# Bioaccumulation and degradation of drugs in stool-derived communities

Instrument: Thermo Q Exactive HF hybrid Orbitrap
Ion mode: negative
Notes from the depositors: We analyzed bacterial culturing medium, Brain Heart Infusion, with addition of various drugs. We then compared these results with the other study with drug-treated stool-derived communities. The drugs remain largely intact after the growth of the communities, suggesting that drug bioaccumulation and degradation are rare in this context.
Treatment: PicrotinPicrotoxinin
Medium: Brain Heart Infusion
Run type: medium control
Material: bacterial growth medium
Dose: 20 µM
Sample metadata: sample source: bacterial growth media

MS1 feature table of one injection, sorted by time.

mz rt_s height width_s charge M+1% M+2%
231.932 20 5.5e6 3 - - -
91.003 20 3.3e6 4 - - -
146.938 20 2.3e6 4 1 2 -
115.920 20 1.6e6 3 - - -
112.985 22 9.0e6 3 - - -
128.035 24 2.8e6 44 1 5 -
337.093 24 4.0e8 2 1 17 2
327.064 24 1.7e7 2 1 14 28
291.088 24 1.6e7 2 1 17 2
203.107 24 1.4e7 2 1 13 -
339.109 24 1.4e7 2 1 18 -
405.081 24 5.8e6 2 1 19 -
354.083 24 5.2e6 2 - - -
293.103 24 1.7e6 2 - - -
84.273 25 3.4e6 2 - - -
84.274 25 3.3e6 2 - - -
309.098 25 7.4e8 2 1 17 2
355.104 25 1.7e8 2 1 18 3
619.204 25 6.7e7 2 - - -
345.075 25 1.8e7 2 1 19 33
372.094 25 1.4e7 2 1 14 4
77.275 25 7.7e6 2 - - -
77.274 25 4.7e6 2 - - -
655.181 25 4.6e6 1 - - -
137.023 25 3.8e6 2 - - -
88.777 25 1.9e6 1 - - -
423.091 25 5.9e7 2 1 19 4
121.029 25 2.3e7 2 1 6 -
368.081 25 2.2e7 1 1 18 4
112.985 25 1.7e7 1 1 4 -
144.045 25 1.2e7 2 1 10 10
150.019 25 8.9e6 2 1 9 -
393.060 25 5.3e6 2 1 19 28
460.125 25 3.1e6 1 - - -
499.182 25 2.8e6 1 - - -
228.124 25 2.0e6 2 - - -
242.140 25 1.7e6 2 - - -
510.198 25 1.6e6 1 - - -
204.066 25 1.6e6 1 - - -
189.076 26 1.6e7 2 1 9 -
158.924 26 1.1e7 2 - - -
187.007 26 9.7e6 2 1 9 -
469.031 26 8.2e6 2 1 17 -
195.114 26 5.8e6 2 1 9 -
497.113 26 4.9e6 2 - - -
325.093 26 4.8e6 2 1 19 -
437.010 26 3.9e6 2 - - -
136.040 26 3.0e6 2 - - -
188.986 26 2.9e6 2 - - -
154.980 26 2.7e6 2 - - -
439.086 26 2.4e6 1 - - -
122.024 26 2.2e6 3 - - -
369.119 26 2.0e6 2 - - -
203.002 26 1.6e6 2 - - -
229.098 26 1.6e6 3 - - -
190.928 26 4.3e6 9 - - -
91.003 26 3.7e6 16 - - -
146.938 26 2.7e6 6 - - -
437.058 26 1.9e6 2 - - -
126.952 27 7.3e6 2 - - -
82.953 28 4.5e6 2 - - -
61.987 28 2.7e6 3 - - -
193.090 28 2.2e6 3 1 8 6
84.950 28 1.9e6 3 - - -
242.140 28 2.1e6 2 1 12 -
228.124 29 5.5e6 2 1 12 -
253.062 29 2.0e6 2 1 16 -
101.024 29 2.1e6 2 - - -
214.108 29 1.7e6 2 1 9 -
130.087 30 3.2e6 11 - - -
299.162 30 1.6e6 2 1 15 -
200.093 30 4.0e7 3 1 10 1
156.102 30 1.0e7 3 1 8 -
234.077 31 3.4e6 5 1 15 -
98.024 31 1.6e6 2 - - -
200.129 31 1.3e7 2 1 11 -
112.985 32 1.5e7 3 1 2 -
186.077 32 1.1e7 5 1 9 -
140.035 32 9.4e6 2 1 6 -
307.073 32 3.8e6 2 1 18 -
142.087 32 3.3e6 5 1 7 -
131.071 32 3.1e7 3 1 7 1
126.952 32 1.1e7 2 - - -
151.039 32 6.0e6 2 1 9 -
175.061 32 4.9e6 2 1 9 -
137.024 32 3.8e6 5 1 8 -
107.049 32 3.4e6 2 1 8 -
186.113 33 4.3e6 3 1 11 -
428.186 33 3.2e6 3 1 21 -
234.114 33 2.9e6 5 1 16 -
167.046 33 2.3e6 2 1 7 -
82.953 33 9.2e6 2 - - -
84.950 33 3.5e6 5 - - -
112.985 34 1.2e7 2 - - -
145.050 34 6.8e6 2 1 7 -
84.950 34 3.7e6 3 - - -
129.019 34 3.1e6 3 1 6 -
210.077 34 2.3e6 2 1 10 -
153.066 34 1.7e6 4 1 6 -
82.953 34 9.2e6 3 - - -
